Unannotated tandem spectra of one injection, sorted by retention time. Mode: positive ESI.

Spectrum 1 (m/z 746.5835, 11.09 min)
90.9728 127
124.9969 177
136.0045 129
164.0104 139
184.0747 1000
200.9548 285
216.9221 136
226.9545 383
267.2682 139
270.9853 124
336.9315 172
362.9235 139
404.9335 172
446.8971 124
447.3137 134
494.5751 211
495.5693 196
569.9700 132
602.5270 129
605.5562 718
606.5685 297
611.3376 132

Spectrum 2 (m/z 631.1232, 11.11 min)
129.9847 156
158.9660 98
198.0748 88
217.0834 96
218.9317 84
226.9536 1000
235.1312 104
273.0793 90
303.1964 104
328.1304 96
332.2350 128
360.9925 164
385.1413 120
408.9080 86
430.9245 88
493.4326 130
494.5715 140
495.5701 152
496.3502 102
605.7996 94
629.3386 104
631.1212 148

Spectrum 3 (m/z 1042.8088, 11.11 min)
175.9548 438
226.9550 833
242.9279 404
294.9370 491
309.9915 430
362.9269 421
371.1515 518
376.9559 518
401.9394 474
498.9064 746
499.9005 544
566.9037 1000
619.5324 763
634.8745 579
636.9321 491
646.5515 395
702.8742 684
767.5853 404
838.8219 465
844.8445 438
859.7474 430
928.4196 518

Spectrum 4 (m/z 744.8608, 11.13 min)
163.1424 115
164.0129 120
184.0753 1000
200.9540 229
226.9559 394
265.9659 198
270.9783 355
304.9767 115
318.1884 132
333.9494 122
336.9378 305
338.9689 132
362.9314 155
381.2999 126
404.9195 235
405.9594 134
430.9240 157
435.1903 136
605.5538 404
606.5486 175
665.4930 118
742.5509 146

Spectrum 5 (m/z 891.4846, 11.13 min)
129.9938 82
158.9657 172
172.2051 83
226.9553 1000
227.9594 122
263.1988 70
268.9936 103
294.9414 172
337.2891 71
362.9248 152
375.2615 83
430.9121 71
494.5826 70
548.8967 74
576.8420 75
582.8756 68
585.5443 151
619.5323 103
620.5288 100
621.9481 68
689.4813 79
758.2733 81

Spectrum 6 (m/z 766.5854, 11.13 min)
164.0111 665
172.0328 275
184.0690 253
216.9280 341
226.9521 714
227.9542 280
249.1494 269
270.9733 308
287.9646 264
298.9248 253
327.0966 346
362.9274 423
381.3115 319
422.8733 324
430.9186 1000
448.9610 368
494.5800 406
498.9107 417
654.7653 264
705.5385 313
707.4999 330
766.5849 676

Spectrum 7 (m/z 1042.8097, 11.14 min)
158.9675 353
226.9514 921
242.9279 327
251.1734 412
268.9969 340
362.9197 320
421.3481 359
430.9143 1000
431.9207 333
464.8879 333
498.9075 359
566.8898 719
569.0866 399
619.5630 346
634.8743 471
667.2397 314
697.4999 333
702.8600 471
766.5876 333
767.5890 353
784.5782 340
906.5855 327

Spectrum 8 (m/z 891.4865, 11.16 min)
158.9648 144
213.1167 119
216.9163 102
226.9551 1000
294.9423 696
295.9524 125
296.9433 115
486.9246 110
495.5803 166
506.4617 102
516.8154 106
548.8500 113
575.2037 110
586.5248 132
587.4830 106
598.4353 98
644.8320 100
702.8679 100
713.4689 102
826.5781 104
843.8036 104
888.5800 151

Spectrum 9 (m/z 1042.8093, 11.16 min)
226.9569 695
228.9619 382
242.9279 420
310.9173 412
352.9122 374
362.9231 618
430.9194 1000
498.9015 817
566.8950 977
571.9720 405
611.9873 466
635.8998 389
669.8538 420
694.9163 450
702.8718 557
703.8637 374
766.5898 359
828.5647 366
836.6561 412
892.2313 519
929.7481 374
990.8082 481

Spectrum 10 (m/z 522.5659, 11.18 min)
122.9488 163
135.0014 176
142.9566 149
146.9870 176
150.1286 197
218.0609 193
242.2924 180
256.2613 197
270.2812 149
270.3188 190
271.2964 173
352.3591 207
366.8506 139
378.9601 159
397.1974 207
401.2096 139
416.2287 139
452.8362 142
464.5288 210
506.5468 139
520.5894 217
522.5677 1000

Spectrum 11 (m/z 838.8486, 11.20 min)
173.0838 189
184.0717 158
188.1033 217
226.9551 1000
265.9633 286
270.9884 168
294.9385 397
346.2071 155
361.2383 199
362.9291 633
363.9377 189
373.1056 165
416.8786 171
430.9200 795
431.9156 450
437.1938 171
483.3695 152
494.5771 171
498.2097 224
498.9128 584
689.3088 152
836.5612 180

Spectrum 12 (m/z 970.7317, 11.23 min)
226.9530 200
264.2729 216
269.1373 117
271.9853 139
281.9511 117
304.1362 174
307.2051 131
310.1359 188
430.9178 224
491.8688 113
498.9139 109
610.5889 222
628.6080 1000
629.6122 275
630.6019 216
634.8815 137
646.6066 222
685.4210 111
901.6844 113
952.7141 196
953.7183 135
967.6895 164

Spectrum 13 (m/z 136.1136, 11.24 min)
91.0544 110
94.0662 158
95.0746 81
103.0559 99
104.0523 78
106.0666 411
107.0718 129
108.0859 44
118.0651 125
119.0722 84
119.0934 74
120.0826 1000
121.0895 938
121.9467 63
122.0946 224
124.0768 85
125.0742 70
129.9008 43
132.0814 80
134.0979 223
136.1118 501

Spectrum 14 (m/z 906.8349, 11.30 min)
158.9642 312
181.0252 206
226.9563 698
243.9433 187
245.1478 203
265.9696 209
294.9525 254
326.0583 187
343.0888 180
362.9299 646
363.9593 228
365.0612 209
430.9202 1000
472.9036 180
496.5897 199
498.9102 463
502.8955 183
566.8901 624
566.9332 199
587.9268 190
634.8834 299
639.5042 196

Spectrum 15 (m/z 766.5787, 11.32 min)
108.0838 191
164.0116 201
200.9589 162
226.9527 573
242.9248 198
252.9682 172
270.9735 175
294.9486 210
336.9456 182
339.2914 178
362.9311 525
422.8856 185
430.9214 1000
472.8993 172
498.9051 306
566.8965 296
577.5258 175
609.8377 178
696.4333 172
712.8046 239
764.8033 236
766.5826 777

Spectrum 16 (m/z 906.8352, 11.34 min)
176.9409 225
216.9456 235
226.9568 554
242.2026 232
244.2138 187
270.9786 201
272.9182 197
362.9331 685
363.9426 304
430.9196 1000
432.9057 180
462.8800 246
494.5722 183
495.5613 256
498.9112 778
527.3652 204
566.9047 277
634.8842 246
634.8972 332
702.8637 190
723.2731 228
766.5627 266

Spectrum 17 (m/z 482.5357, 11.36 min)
158.9675 74
176.0366 68
195.1030 71
200.9477 70
210.0943 93
213.0266 83
226.2600 120
230.2570 68
254.2854 144
258.2807 149
259.2840 76
282.3178 90
345.1600 69
436.2580 61
438.4639 76
449.2646 70
462.0174 64
464.5246 154
477.2892 61
480.5121 64
480.5588 113
482.5376 1000

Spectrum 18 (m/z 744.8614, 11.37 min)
106.9509 166
158.9636 310
184.0735 721
185.0802 341
197.9824 193
200.9550 509
226.9540 681
265.9622 251
268.9512 203
270.9808 344
303.1686 178
315.0120 172
336.9285 1000
362.9235 248
404.9288 187
407.3640 236
421.2746 175
605.5583 754
606.5587 258
607.5485 184
623.4032 215
742.5698 178

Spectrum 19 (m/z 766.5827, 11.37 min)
160.9687 119
163.9875 123
164.0096 537
200.9538 109
226.9531 1000
227.9512 121
244.9639 111
281.1696 111
294.9399 172
362.9294 792
363.9365 111
421.9039 127
430.9110 168
561.5581 121
562.5336 109
605.5536 141
610.6342 152
627.5317 129
651.8860 119
707.5106 131
708.5121 200
766.5791 265

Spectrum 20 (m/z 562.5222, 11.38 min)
174.9583 106
216.9192 99
226.9548 373
230.9387 132
252.9682 101
294.9296 101
330.1524 109
333.1425 127
356.0485 111
357.1609 134
430.9121 116
435.0409 132
441.0640 120
451.2706 104
461.3674 113
522.5728 104
528.8151 120
559.3931 125
560.3938 127
560.4457 113
560.5223 210
562.5193 1000

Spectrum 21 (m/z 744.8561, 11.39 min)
184.0745 571
200.9562 509
226.9552 1000
232.9057 267
265.9626 396
294.9422 421
336.9335 472
362.9323 436
401.9315 406
404.9275 388
406.9504 348
430.9145 333
469.9292 417
480.3202 209
482.3418 348
540.8926 366
605.4910 227
605.5585 725
606.5595 604
610.9735 212
621.8141 216
659.8013 242

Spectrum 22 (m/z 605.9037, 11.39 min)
129.9866 271
141.0215 177
156.1422 172
158.9662 253
200.9532 1000
226.9557 459
249.1618 138
251.2018 149
265.9641 397
266.9709 175
268.9479 186
270.9786 192
282.3190 228
298.9283 144
310.9313 175
336.9316 313
356.9616 146
366.2943 149
366.9104 265
434.9081 144
456.8727 172
602.7029 166

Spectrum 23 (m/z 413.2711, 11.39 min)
140.9577 435
141.9637 370
150.1297 1000
228.0744 426
239.1337 648
270.0784 463
275.0133 398
365.2666 491
410.4508 454
411.3060 426
413.2659 389

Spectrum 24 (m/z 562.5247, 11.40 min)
129.9915 137
135.0106 161
158.9672 167
209.0858 150
220.2027 128
226.9556 202
230.9296 107
242.9434 109
251.1198 112
264.2815 142
270.9884 137
323.2101 178
405.7268 175
420.8703 115
434.8997 120
436.2871 131
513.3916 134
524.4169 112
530.8398 169
534.2522 145
560.3232 109
562.5222 1000

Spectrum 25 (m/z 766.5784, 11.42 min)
120.9663 118
158.9654 175
166.0173 124
184.0768 518
201.1368 120
226.9555 1000
270.9816 248
289.1411 128
294.9436 177
331.1874 114
362.9293 344
413.7394 114
420.8866 122
430.9153 197
495.1139 112
526.3420 122
561.5330 154
627.5401 126
707.5018 185
708.5163 118
723.5193 112
766.5833 301

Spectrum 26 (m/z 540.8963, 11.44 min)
129.9886 197
135.0042 344
150.1308 109
158.9607 142
159.9653 133
175.0452 130
197.9756 121
200.9543 1000
203.0068 137
226.9557 348
227.1106 128
265.9668 121
270.9753 121
275.1651 123
283.8222 135
284.3011 348
336.9310 111
465.3558 133
494.5163 118
522.5270 152
523.5256 156
538.6182 185

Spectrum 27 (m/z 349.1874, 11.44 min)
108.0528 185
272.0641 165
346.7888 80
347.1928 90
349.1884 1000

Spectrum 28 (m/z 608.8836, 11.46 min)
129.9880 109
132.9925 91
158.9647 102
171.1048 88
200.9545 1000
202.9558 93
218.9464 87
226.9556 291
249.1682 93
270.9781 268
272.0542 93
282.3193 176
286.3155 98
336.9329 176
348.1948 98
385.3835 117
452.0235 104
495.3841 93
506.8559 99
574.8458 87
590.3760 90
606.4415 94

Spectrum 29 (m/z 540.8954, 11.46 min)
129.9917 214
131.9914 114
135.0040 419
158.9640 159
164.1430 107
190.9252 122
200.9543 1000
226.9528 458
228.0143 122
251.1356 138
256.2677 116
266.2914 111
282.3250 122
297.1107 124
298.9351 114
335.1179 109
336.9347 122
466.8596 116
497.2808 109
503.3091 153
523.5305 109
539.3268 210

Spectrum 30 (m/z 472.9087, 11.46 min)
129.9883 927
130.9896 549
132.9879 439
135.0014 1000
158.9625 671
161.0192 647
172.1111 574
177.1289 403
181.0868 512
200.9579 720
202.9955 805
216.1080 500
226.9547 512
267.1201 451
267.9599 525
269.9476 744
333.0916 585
354.1695 805
405.1578 500
470.3622 585
471.2302 695
471.3655 708

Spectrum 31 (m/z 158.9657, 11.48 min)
104.0523 313
131.0716 238
132.0829 249
144.0820 286
145.0799 265
146.0839 1000

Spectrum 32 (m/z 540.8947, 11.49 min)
129.9876 304
135.0037 608
150.1283 223
158.9660 198
200.9541 1000
226.9559 388
236.1577 143
254.2783 245
258.9188 172
265.9661 238
267.9827 161
276.9309 198
284.2918 194
288.8907 165
303.3350 161
311.9288 146
438.8682 154
471.3382 264
479.5441 187
482.5254 150
492.5765 242
537.5740 146

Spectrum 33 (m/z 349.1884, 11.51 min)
127.1549 137
142.9637 100
164.9369 133
169.9794 200
172.0015 127
184.0771 53
202.8849 170
205.0393 147
205.1619 157
213.0092 117
261.1300 177
318.2842 173
331.2200 180
347.1372 123
347.2448 107
349.1884 1000

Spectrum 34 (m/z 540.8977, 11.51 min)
129.9891 213
135.0040 581
150.1308 186
151.1542 233
158.9637 375
198.9805 182
200.9546 1000
226.9529 423
227.9512 190
238.9275 186
266.0023 174
266.9681 269
267.9599 182
270.9807 443
282.3389 253
301.1414 174
322.8667 190
336.9383 186
347.1854 285
369.2025 233
464.9137 190
492.5488 178

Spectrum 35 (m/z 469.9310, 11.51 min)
129.9847 620
132.9971 211
158.9684 366
193.1564 275
197.0761 253
197.9796 331
199.2277 352
200.9520 1000
222.9044 289
226.9542 451
261.1782 373
307.1598 359
354.8665 275
391.3016 275
467.2596 225

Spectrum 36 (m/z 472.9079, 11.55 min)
129.9893 574
135.0039 1000
166.9803 253
200.9545 458
203.0011 68
226.9549 295
268.9545 79
312.8821 295
380.8686 242
387.8253 111
391.7033 137
392.7083 111
398.8611 305
429.2777 311
430.8502 105
457.2004 253
470.4702 221
471.2000 211
471.3352 247

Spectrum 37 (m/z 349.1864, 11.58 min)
205.1220 380
283.1219 217
291.1242 199
291.1684 446
291.2567 120
349.1905 1000

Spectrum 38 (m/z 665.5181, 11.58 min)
140.1484 256
158.9678 273
190.0956 226
200.9534 393
226.9544 744
228.1075 231
265.9674 209
303.1894 329
311.2978 265
312.0448 278
321.2523 231
324.9800 214
339.2937 273
357.3640 209
373.8556 222
385.3835 269
401.9355 214
430.9039 273
662.5461 402
663.5500 513
663.7728 226
665.5175 1000

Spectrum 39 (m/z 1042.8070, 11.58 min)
226.9540 1000
294.9470 299
310.9068 305
362.9315 524
430.9186 524
498.9172 506
499.0363 281
547.8527 305
566.8898 726
566.9197 732
634.8870 854
635.8854 348
682.5017 287
702.8832 317
703.8715 439
770.8400 561
774.9683 299
810.7366 287
838.8392 482
909.6022 287
938.8730 299
1016.4052 329

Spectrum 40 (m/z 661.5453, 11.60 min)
150.1356 258
158.9711 194
216.9339 172
226.9525 425
294.3249 235
298.9229 451
330.8978 190
335.2272 194
362.9377 187
371.9839 213
373.2671 205
377.1723 209
447.9453 228
466.8640 209
474.2289 216
478.0113 190
483.5402 265
500.9098 231
551.3267 228
591.4870 183
594.5128 243
661.5494 1000

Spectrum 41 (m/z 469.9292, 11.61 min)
111.0817 253
129.9873 1000
130.9941 114
134.1057 118
135.0569 156
158.9669 512
197.9748 173
200.9533 356
201.0719 138
221.1133 159
226.9607 204
235.1251 128
263.1213 177
265.9633 170
266.8697 170
313.8827 225
329.2418 118
335.0632 152
344.8458 149
415.3521 114
425.3324 97
467.5049 159

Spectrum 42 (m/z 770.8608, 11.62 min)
120.9690 161
135.0029 95
158.9673 189
162.0385 75
164.0080 186
184.0758 291
195.0026 118
197.9757 96
226.9542 1000
227.9567 83
276.3119 92
294.9425 272
362.9298 479
363.9391 78
364.9243 77
413.2606 92
430.9223 546
599.5069 112
630.5010 78
645.5432 78
725.5205 88
767.5824 109

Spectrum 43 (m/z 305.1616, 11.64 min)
91.0562 698
212.2410 503
213.0179 264
257.0297 327
290.1776 258
305.1614 1000

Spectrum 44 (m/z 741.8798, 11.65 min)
158.9651 182
184.0752 562
200.9558 555
221.1133 249
226.9514 1000
265.9661 377
296.9461 199
317.2129 221
336.9318 733
358.3354 210
362.9261 445
365.2324 288
401.9504 253
404.9197 498
425.0451 231
430.9163 189
446.9013 217
469.0682 235
472.9127 224
502.8688 185
528.9020 189
739.6735 199

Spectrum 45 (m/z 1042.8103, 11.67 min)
158.9664 436
226.9559 714
227.9542 384
265.9698 451
294.9467 384
362.9329 692
379.9254 489
430.9535 474
488.5024 459
498.8995 1000
566.9068 737
603.9592 376
615.5027 391
634.8853 602
635.8749 376
638.0175 361
663.8460 361
702.8766 925
770.8644 391
838.8516 617
908.5101 361
983.9730 361

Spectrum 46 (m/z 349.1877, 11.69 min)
130.0278 22
135.1170 219
136.9787 52
165.0238 126
201.7667 141
222.1948 182
245.2288 182
262.8986 148
332.2205 111
347.1743 133
349.1889 1000

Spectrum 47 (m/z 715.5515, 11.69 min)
135.0037 184
158.9662 155
164.0155 184
197.9824 197
200.9505 342
226.9530 401
240.9684 227
242.9403 181
243.9340 158
265.9633 339
294.9467 224
344.0295 181
366.9116 161
378.9219 161
430.9277 217
450.8648 184
458.8530 201
498.9119 168
509.2289 174
610.7719 155
647.5686 1000
648.5709 510

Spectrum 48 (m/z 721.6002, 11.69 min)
150.1332 149
158.9662 338
164.0104 315
184.0726 152
197.9768 143
216.9311 146
226.9530 805
228.9626 183
242.9341 284
243.9422 224
265.9601 140
267.9892 152
311.9393 143
312.9666 155
336.9319 158
362.9358 310
404.9215 298
434.9039 172
447.8990 163
482.5278 166
679.4894 183
721.6006 1000

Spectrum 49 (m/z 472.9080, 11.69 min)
129.9899 397
132.9879 390
135.0066 1000
158.0255 404
158.9650 376
197.9740 305
200.9529 447
201.9590 433
226.9534 539
266.9607 262
270.9832 291
328.2603 333
330.8921 333
339.0092 347
341.2224 248
386.1848 319
413.2700 326
418.3794 255
441.2730 383
453.2810 347
470.2457 248
471.3352 220

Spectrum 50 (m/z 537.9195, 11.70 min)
129.9882 956
130.9896 478
132.9856 389
133.0017 425
158.9677 602
175.9548 416
197.9764 398
200.9536 1000
226.9544 460
232.1500 637
248.9484 584
262.8986 389
265.9596 522
276.9276 487
282.3155 434
393.0239 407
434.8333 398
448.4130 442
492.5626 628
495.2733 584
535.3476 460
536.4119 425

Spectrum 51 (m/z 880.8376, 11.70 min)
158.9651 401
217.1034 326
226.9586 1000
268.9414 355
282.9713 302
336.9128 302
362.9479 302
420.8989 355
430.9240 698
472.9016 546
499.9215 349
507.1472 343
542.9138 349
608.8869 465
619.5383 424
741.8782 308
743.8580 302
744.8432 477
786.9325 372
793.5958 308
808.2792 343
810.6040 326

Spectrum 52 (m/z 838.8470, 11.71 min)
117.0541 79
135.0037 80
143.0090 73
158.9654 76
226.9530 717
227.9527 72
294.9438 170
295.9421 76
362.9303 629
363.9426 80
378.9214 72
390.9002 76
430.9209 1000
431.9196 86
498.9134 365
499.9037 114
539.7912 89
566.8951 112
568.9157 80
619.5185 72
634.8856 116
647.5386 72

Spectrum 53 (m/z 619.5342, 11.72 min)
150.1332 208
175.0347 237
217.9464 216
226.9532 869
243.9340 199
254.2861 250
265.9709 271
278.9814 267
281.0062 254
313.2765 199
336.9272 322
341.3106 195
342.8787 199
362.9387 233
363.2724 199
375.2923 220
456.8515 203
538.6174 229
616.5062 415
617.4726 212
617.5144 225
619.5320 1000

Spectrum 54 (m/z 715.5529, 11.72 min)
134.9991 131
158.9644 127
184.0754 191
200.9579 164
213.9455 136
226.9556 419
239.9670 141
242.9209 149
251.1450 154
307.2644 151
352.9010 139
404.9276 131
418.3794 169
443.9359 176
446.8929 151
508.8203 154
521.8451 141
534.8458 263
647.5615 1000
648.5682 610
650.1697 154
713.5848 146

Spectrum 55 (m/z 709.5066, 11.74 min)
135.0060 185
226.9560 357
243.9409 236
254.9567 202
273.1254 189
311.9429 269
312.9842 209
336.9327 226
359.2627 182
369.2140 202
370.8831 172
381.2960 195
413.2740 182
427.1732 178
552.3151 246
575.4185 189
641.5188 1000
642.5171 438
648.4962 192
681.8000 175
707.4376 215
707.4799 168

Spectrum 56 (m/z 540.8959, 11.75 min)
122.0698 160
129.9893 143
132.9971 163
135.0041 213
140.1413 169
150.1289 195
158.9665 236
198.9777 160
200.9542 1000
201.9533 163
202.9910 163
226.9542 152
253.1233 210
254.2930 163
255.2873 195
265.9666 184
266.9704 172
267.0680 152
270.9799 169
282.3285 230
291.1582 149
376.9288 166

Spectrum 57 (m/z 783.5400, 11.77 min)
122.0960 132
135.0037 129
158.9637 263
179.0065 129
226.9548 141
374.0250 120
410.2694 155
421.2093 155
430.9216 162
447.3853 141
447.9182 150
498.8896 127
511.9541 127
515.9290 125
560.8368 118
602.8466 219
647.5633 1000
648.5649 222
692.8110 139
722.5293 120
780.5591 164
781.4986 127

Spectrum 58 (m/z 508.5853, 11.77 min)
148.9382 72
197.9740 78
213.1138 86
228.9469 80
236.9842 95
244.9857 123
270.3139 137
277.1826 86
278.2838 72
302.2095 95
302.8880 83
320.9706 113
326.2118 101
330.8848 119
371.1681 107
430.8378 131
431.8257 123
475.3000 131
490.2988 99
506.3263 89
506.5629 89
508.5898 1000

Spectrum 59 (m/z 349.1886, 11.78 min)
142.9542 265
327.2370 27
347.1966 221
349.1892 1000

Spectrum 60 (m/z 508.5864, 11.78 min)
129.9881 63
150.1259 86
150.9830 77
197.9740 71
226.9584 93
241.1600 86
242.2894 146
255.2937 64
256.2988 72
270.9917 75
284.3355 93
298.9248 68
319.1583 104
337.9290 85
372.1567 82
379.9099 68
412.8412 97
437.2188 75
442.2351 118
473.2456 75
478.7905 97
508.5862 1000

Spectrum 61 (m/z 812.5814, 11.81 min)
129.9870 59
135.1066 124
150.1291 1000
151.1324 296
158.9642 172
184.0732 76
208.0002 55
214.1639 64
216.9397 75
226.9534 98
265.9629 148
270.9825 74
333.9603 106
336.9305 90
362.9283 55
374.9416 62
401.9362 80
404.9183 75
469.9652 62
472.9134 89
473.9369 91
809.6183 56

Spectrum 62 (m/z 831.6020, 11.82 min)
158.9635 298
226.9565 1000
235.0580 217
242.9279 187
243.9557 187
268.9643 207
270.9835 191
281.1997 214
286.0395 207
352.9034 211
362.9297 375
420.8854 351
559.5226 207
561.5157 187
608.8994 181
617.8404 187
621.5462 278
648.5773 194
766.5743 501
829.6306 244
829.6884 187
831.6083 324

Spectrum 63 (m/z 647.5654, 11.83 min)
129.9847 73
135.0060 57
158.9600 65
174.9504 68
200.9581 173
201.9562 57
226.9515 129
243.9495 76
253.1075 71
270.3208 57
282.3134 130
304.9802 67
341.3083 125
342.3128 72
363.2831 69
378.9034 65
390.2551 68
502.9028 58
520.3550 77
576.3928 62
645.4982 60
647.5636 1000

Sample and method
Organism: Homo sapiens
Mass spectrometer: maXis
Extract: ethyl acetate then methanol
Material: sputum
Clinical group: cystic fibrosis
Method: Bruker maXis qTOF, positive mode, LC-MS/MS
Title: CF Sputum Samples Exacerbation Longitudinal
